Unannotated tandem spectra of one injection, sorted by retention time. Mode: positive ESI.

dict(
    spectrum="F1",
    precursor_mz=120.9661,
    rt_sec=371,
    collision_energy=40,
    peak_list={
    60.7304: 723,
    63.7740: 795,
    64.5308: 910,
    86.9193: 999
}
)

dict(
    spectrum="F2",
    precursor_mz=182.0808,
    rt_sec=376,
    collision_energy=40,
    peak_list={
    98.9754: 999,
    99.9789: 420,
    107.9487: 126,
    116.9859: 434,
    117.9695: 140,
    117.9901: 684,
    132.9516: 126,
    134.9969: 186,
    136.0010: 437,
    153.8576: 137,
    154.0861: 470,
    182.0814: 323
}
)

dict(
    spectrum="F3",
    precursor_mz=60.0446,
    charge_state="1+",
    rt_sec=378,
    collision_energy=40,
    peak_list={
    51.2877: 999
}
)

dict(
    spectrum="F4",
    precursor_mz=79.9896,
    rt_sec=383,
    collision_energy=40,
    peak_list={
    60.5458: 998,
    64.7096: 977,
    73.0971: 999
}
)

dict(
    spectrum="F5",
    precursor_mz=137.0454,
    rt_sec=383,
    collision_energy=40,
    peak_list={
    137.0463: 999,
    137.0658: 780,
    137.0821: 168,
    137.1075: 345
}
)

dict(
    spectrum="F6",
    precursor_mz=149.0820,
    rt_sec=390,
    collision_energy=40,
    peak_list={
    88.9784: 214,
    105.0355: 124,
    108.0446: 275,
    149.0817: 999
}
)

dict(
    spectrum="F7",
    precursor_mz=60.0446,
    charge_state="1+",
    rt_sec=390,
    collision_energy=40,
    peak_list={
    55.7801: 370,
    56.8479: 381,
    60.0448: 999
}
)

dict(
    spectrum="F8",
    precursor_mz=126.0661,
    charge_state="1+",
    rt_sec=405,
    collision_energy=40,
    peak_list={
    85.0509: 139,
    108.0444: 999,
    126.0663: 645
}
)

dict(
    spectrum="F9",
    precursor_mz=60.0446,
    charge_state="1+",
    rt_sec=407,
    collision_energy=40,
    peak_list={
    51.3753: 928,
    52.8739: 881,
    58.2758: 999
}
)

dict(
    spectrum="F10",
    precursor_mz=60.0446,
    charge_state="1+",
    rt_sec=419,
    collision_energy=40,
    peak_list={
    50.6429: 964,
    53.1224: 999
}
)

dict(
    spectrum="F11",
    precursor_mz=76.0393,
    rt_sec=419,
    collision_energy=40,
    peak_list={
    58.0654: 999
}
)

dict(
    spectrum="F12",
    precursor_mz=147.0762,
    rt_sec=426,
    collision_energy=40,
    peak_list={
    64.9275: 308,
    84.0809: 51,
    105.9538: 51,
    123.9644: 999
}
)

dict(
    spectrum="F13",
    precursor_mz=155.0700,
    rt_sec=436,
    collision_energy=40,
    peak_list={
    55.0545: 707,
    68.8849: 473,
    127.0744: 999
}
)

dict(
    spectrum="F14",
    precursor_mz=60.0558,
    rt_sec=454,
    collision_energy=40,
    peak_list={
    50.9719: 6,
    60.0559: 999
}
)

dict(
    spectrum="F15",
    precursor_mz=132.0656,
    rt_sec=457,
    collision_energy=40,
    peak_list={
    86.0965: 999
}
)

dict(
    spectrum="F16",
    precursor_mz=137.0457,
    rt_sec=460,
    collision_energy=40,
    peak_list={
    94.0655: 47,
    137.0460: 999
}
)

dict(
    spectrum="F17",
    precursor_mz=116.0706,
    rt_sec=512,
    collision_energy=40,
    peak_list={
    70.0652: 999,
    116.0706: 254
}
)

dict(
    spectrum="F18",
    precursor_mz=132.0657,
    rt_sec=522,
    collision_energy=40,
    peak_list={
    69.0700: 71,
    86.0965: 999
}
)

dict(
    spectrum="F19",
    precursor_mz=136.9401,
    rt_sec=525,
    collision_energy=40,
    peak_list={
    55.7100: 928,
    59.9240: 862,
    67.3683: 832,
    67.5208: 999,
    71.6196: 942,
    100.1463: 867,
    122.8178: 915
}
)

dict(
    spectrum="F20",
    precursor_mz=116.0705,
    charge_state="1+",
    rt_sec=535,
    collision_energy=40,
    peak_list={
    70.0652: 999,
    116.0706: 257
}
)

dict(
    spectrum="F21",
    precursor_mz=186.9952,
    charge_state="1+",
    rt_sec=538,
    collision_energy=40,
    peak_list={
    52.0908: 28,
    64.5269: 29,
    71.5367: 34,
    84.8625: 30,
    104.9924: 999,
    146.5856: 38
}
)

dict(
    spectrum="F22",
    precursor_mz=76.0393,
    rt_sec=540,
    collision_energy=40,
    peak_list={
    50.4891: 953,
    60.1152: 999
}
)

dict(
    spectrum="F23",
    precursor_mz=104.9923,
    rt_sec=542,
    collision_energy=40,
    peak_list={
    55.8224: 655,
    64.0159: 999,
    83.5544: 727,
    91.5740: 677
}
)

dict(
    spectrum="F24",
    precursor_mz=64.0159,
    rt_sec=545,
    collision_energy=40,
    peak_list={
    60.8920: 999
}
)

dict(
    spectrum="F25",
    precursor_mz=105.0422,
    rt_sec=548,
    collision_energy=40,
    peak_list={
    64.0160: 999,
    78.5284: 618
}
)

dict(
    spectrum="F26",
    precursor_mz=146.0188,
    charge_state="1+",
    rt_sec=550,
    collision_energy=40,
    peak_list={
    54.6376: 64,
    56.1933: 64,
    98.3753: 77,
    104.9923: 999
}
)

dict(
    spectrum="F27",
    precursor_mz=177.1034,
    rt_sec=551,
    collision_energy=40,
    peak_list={
    66.9341: 923,
    126.4727: 921,
    136.0074: 932,
    139.3933: 999
}
)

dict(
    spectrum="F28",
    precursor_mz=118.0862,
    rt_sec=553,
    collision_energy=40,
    peak_list={
    55.0546: 98,
    72.0809: 999
}
)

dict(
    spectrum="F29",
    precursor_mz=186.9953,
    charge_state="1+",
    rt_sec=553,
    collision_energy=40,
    peak_list={
    52.0536: 24,
    52.6035: 26,
    59.1164: 26,
    79.1499: 28,
    82.1833: 34,
    104.9924: 999,
    167.0437: 33
}
)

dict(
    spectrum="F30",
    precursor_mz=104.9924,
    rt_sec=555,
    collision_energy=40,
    peak_list={
    55.6406: 403,
    64.0160: 999,
    69.1096: 406,
    71.6256: 442,
    91.8503: 765,
    101.4799: 509
}
)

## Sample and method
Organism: Mus musculus
Acquired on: Thermo Q Exactive Plus Orbitrap
Study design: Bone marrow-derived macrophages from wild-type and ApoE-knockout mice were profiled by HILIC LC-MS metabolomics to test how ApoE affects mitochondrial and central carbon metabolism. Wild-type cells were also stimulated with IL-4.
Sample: treatment: IL-4; material: bone marrow-derived macrophages; genotype: wild type; time: 16 hours; dose: 20 ng/mL
Project: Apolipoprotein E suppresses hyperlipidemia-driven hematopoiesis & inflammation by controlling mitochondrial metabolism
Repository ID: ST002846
